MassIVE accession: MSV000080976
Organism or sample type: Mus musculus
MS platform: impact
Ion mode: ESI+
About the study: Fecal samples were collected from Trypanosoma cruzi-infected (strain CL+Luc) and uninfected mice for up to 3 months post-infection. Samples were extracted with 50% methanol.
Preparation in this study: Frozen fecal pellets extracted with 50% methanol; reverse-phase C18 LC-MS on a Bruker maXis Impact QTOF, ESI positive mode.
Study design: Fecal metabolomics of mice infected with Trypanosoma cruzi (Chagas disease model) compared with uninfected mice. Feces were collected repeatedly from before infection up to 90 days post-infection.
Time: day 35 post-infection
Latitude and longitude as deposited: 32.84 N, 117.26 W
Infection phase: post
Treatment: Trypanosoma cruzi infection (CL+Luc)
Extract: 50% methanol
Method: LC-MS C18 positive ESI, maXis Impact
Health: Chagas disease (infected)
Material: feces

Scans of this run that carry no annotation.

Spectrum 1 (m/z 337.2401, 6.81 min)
mz,intensity
123.049,100
301.158,49
180.106,38
254.074,16
289.157,15
229.138,15
224.064,15
242.073,13
305.214,12
218.053,12
273.163,10
236.064,9
303.104,8
206.053,8
302.160,8
327.106,7
222.046,6
137.064,6

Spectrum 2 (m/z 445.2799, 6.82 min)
mz,intensity
445.280,100
149.100,46
189.131,34
409.268,26
201.100,24
409.772,20
230.120,9
322.173,9
145.108,9
151.080,9
133.107,9
181.086,9
121.105,7
223.137,7
259.141,7
153.071,7
194.109,7
165.091,6

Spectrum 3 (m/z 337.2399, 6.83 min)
mz,intensity
123.049,100
301.157,57
180.106,54
229.137,23
289.157,19
254.073,18
224.064,15
319.197,14
273.162,13
242.075,12
240.058,12
303.105,11
305.213,11
206.053,10
302.159,9
236.062,9
277.217,8
137.066,8

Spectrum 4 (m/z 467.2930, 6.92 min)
mz,intensity
467.294,100
465.299,26
301.158,17
180.106,15
189.134,11
289.158,10
149.099,9
347.129,9
345.115,7
365.142,7
359.135,7
363.120,5
292.307,4
290.167,4
302.161,4
229.134,4
315.236,4
327.101,3

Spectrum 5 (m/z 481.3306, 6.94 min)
mz,intensity
481.330,100
317.248,8
224.093,4
187.042,3
479.306,3
184.076,2
445.280,2
165.093,2
318.250,2
289.162,2
104.112,2
301.158,2
479.266,2
463.338,1
105.077,1
225.100,1
95.089,1
280.148,1

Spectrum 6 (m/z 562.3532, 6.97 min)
mz,intensity
562.354,100
526.343,32
526.846,19
131.075,13
527.344,7
230.119,5
491.308,3
194.111,2
259.143,2
201.098,2
117.094,1
385.217,1
353.247,1
509.320,1
103.080,1
146.060,1
175.137,1

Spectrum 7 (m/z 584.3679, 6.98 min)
mz,intensity
584.367,100
548.356,21
548.858,18
131.075,11
299.143,7
549.359,5
180.106,5
230.119,3
201.101,3
194.111,2
259.145,2
464.218,2
103.081,2
549.866,2
551.343,2
189.116,2
252.148,1
214.053,1

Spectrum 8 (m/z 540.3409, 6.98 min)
mz,intensity
540.340,100
504.331,31
504.831,19
131.075,10
505.329,7
230.123,3
103.081,3
117.096,2
259.142,2
498.503,2
469.283,2
433.262,2
289.162,2
361.161,2
201.105,1
403.227,1
132.079,1

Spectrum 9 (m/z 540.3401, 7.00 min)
mz,intensity
540.341,100
504.332,20
504.830,11
131.075,8
505.334,5
230.119,4
132.106,3
259.141,2
117.096,2
395.476,2
418.076,1
511.339,1
95.091,1
86.103,1
255.162,1
253.136,1
288.161,1
451.488,1

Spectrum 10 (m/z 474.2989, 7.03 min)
mz,intensity
474.302,100
438.291,34
438.793,24
165.094,8
131.076,6
439.294,5
194.112,5
201.098,4
430.298,4
259.139,4
139.027,3
230.119,3
147.121,3
95.091,3
152.036,3
201.007,3
123.123,3
181.082,3

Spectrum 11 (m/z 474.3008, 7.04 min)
mz,intensity
474.302,100
438.290,35
438.793,16
439.296,5
201.099,5
165.095,3
139.028,3
259.142,3
180.077,3
135.122,2
131.075,2
149.137,2
201.012,2
189.129,2
430.306,2
230.118,2
152.036,2
255.161,2

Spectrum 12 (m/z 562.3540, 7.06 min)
mz,intensity
562.353,100
526.345,4
117.097,3
526.842,3
533.353,3
131.074,3
103.043,2
347.169,2
463.256,1
527.343,1
533.856,1
559.340,1
560.355,1
289.127,1
521.289,1
371.258,1
201.099,1
192.070,1

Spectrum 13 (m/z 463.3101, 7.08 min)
mz,intensity
151.080,100
131.073,19
152.083,8
451.273,7
461.270,6
123.085,6
159.120,5
415.257,5
93.076,5
191.113,5
103.079,4
147.120,4

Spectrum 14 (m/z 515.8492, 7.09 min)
mz,intensity
482.317,100
489.326,80
514.266,57
489.825,44
482.820,40
513.358,38
513.328,36
375.201,35
117.094,33
317.159,28
331.207,25
289.144,24
489.276,24
230.121,22
491.287,22
389.254,22
433.247,21
421.307,20

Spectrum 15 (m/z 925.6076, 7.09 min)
mz,intensity
922.009,100
923.013,29
925.608,28
924.015,5

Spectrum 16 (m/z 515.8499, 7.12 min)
mz,intensity
482.313,100
513.345,88
489.324,78
491.291,60
445.226,57
274.146,54
135.121,44
131.076,41
513.292,35
228.141,34
117.097,33
495.864,32
375.205,29

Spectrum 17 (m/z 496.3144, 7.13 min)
mz,intensity
496.314,100
467.307,6
155.014,4
447.255,3
389.216,2
467.811,2
98.989,2
117.097,1
494.360,1
135.120,1
493.302,1
165.089,1
493.252,1
345.257,1
460.318,1
451.279,1
159.121,1
145.104,1

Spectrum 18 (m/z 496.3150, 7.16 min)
mz,intensity
496.314,100
155.017,7
467.312,7
389.216,2
447.256,2
331.179,2
124.046,2
460.808,2
467.816,2
149.135,1
98.990,1
173.026,1
117.059,1
479.341,1
493.309,1
494.347,1
339.223,1
135.120,1

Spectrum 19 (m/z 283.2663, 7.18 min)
mz,intensity
135.121,100
121.106,95
93.076,76
107.090,75
95.090,73
149.137,68
83.091,66
281.250,65
97.106,50
109.106,49
81.076,48
97.070,47
69.077,44
139.116,37
163.153,31
111.085,30
79.060,28
153.131,26

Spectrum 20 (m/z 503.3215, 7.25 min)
mz,intensity
503.323,100
467.312,42
467.813,25
468.314,8
131.073,4
201.102,3
230.121,3
500.376,2
501.372,2
501.312,2
468.821,2

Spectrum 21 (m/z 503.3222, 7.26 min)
mz,intensity
503.321,100
467.312,42
467.814,29
468.315,7
131.075,7
501.357,4
230.123,3
403.239,2
103.080,2
468.819,2
500.385,2

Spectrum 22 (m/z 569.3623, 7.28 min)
mz,intensity
569.362,100
165.095,9
117.094,3
131.075,2
533.356,2
533.857,2
540.362,2
126.027,2
361.189,1
103.044,1
419.226,1
477.270,1
535.317,1
233.177,1
534.355,1
175.135,1
540.860,1
331.211,1

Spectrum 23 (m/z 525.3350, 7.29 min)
mz,intensity
525.334,100
184.078,18
496.332,6
104.113,4
496.833,3
389.217,2
117.096,2
447.262,2
125.006,2
455.335,2
331.175,2
489.322,2
175.136,2
505.299,2
131.075,2
341.307,1
86.102,1
489.830,1

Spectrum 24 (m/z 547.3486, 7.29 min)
mz,intensity
547.348,100
184.075,2
545.370,2
375.202,2
511.340,2
317.159,2
518.341,2
433.245,2
117.095,2
491.277,2
518.844,1
511.842,1
131.073,1
512.349,1
487.298,1
175.139,1
447.288,1
313.198,1

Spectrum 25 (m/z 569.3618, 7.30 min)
mz,intensity
569.361,100
165.096,9
131.075,5
533.852,3
533.353,3
419.230,3
117.095,3
175.137,2
505.335,2
567.317,2
349.312,2
567.351,1
566.361,1
166.097,1
534.350,1
81.036,1
84.084,1
137.101,1

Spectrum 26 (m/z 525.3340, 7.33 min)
mz,intensity
525.334,100
184.078,8
496.333,5
496.834,3
104.112,3
447.261,2
389.218,2
117.096,2
331.175,2
487.323,2
117.060,2
341.315,1
505.298,1
489.324,1
313.199,1
355.224,1
523.322,1
125.006,1

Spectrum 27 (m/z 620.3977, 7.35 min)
mz,intensity
620.396,100
584.388,18
131.075,9
584.885,7
321.243,5
585.389,5
117.096,4
540.008,3
175.138,2
617.369,1
591.895,1
591.401,1
103.080,1
585.895,1
322.255,1
353.202,1
357.248,1
99.085,1

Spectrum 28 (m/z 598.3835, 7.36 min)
mz,intensity
598.381,100
562.372,12
562.872,10
131.075,7
117.097,3
563.379,3
563.876,2
175.139,2
569.382,2
103.043,1
103.081,1
201.097,1
595.387,1
429.287,1
189.116,1
313.197,1
180.106,1
596.351,1

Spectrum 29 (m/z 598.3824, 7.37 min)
mz,intensity
598.382,100
562.371,13
562.871,7
131.075,7
563.374,3
175.137,3
569.381,3
117.096,2
103.043,1
563.883,1
180.106,1
419.227,1
103.081,1
595.364,1
259.138,1
361.188,1
313.202,1
569.887,1

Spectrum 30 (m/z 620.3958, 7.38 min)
mz,intensity
620.395,100
584.385,7
584.888,5
131.075,4
117.096,4
540.009,2
591.388,2
175.140,2
617.406,2
233.178,1
405.210,1
591.897,1
313.202,1
585.384,1
371.244,1
99.084,1
195.009,1
103.042,1
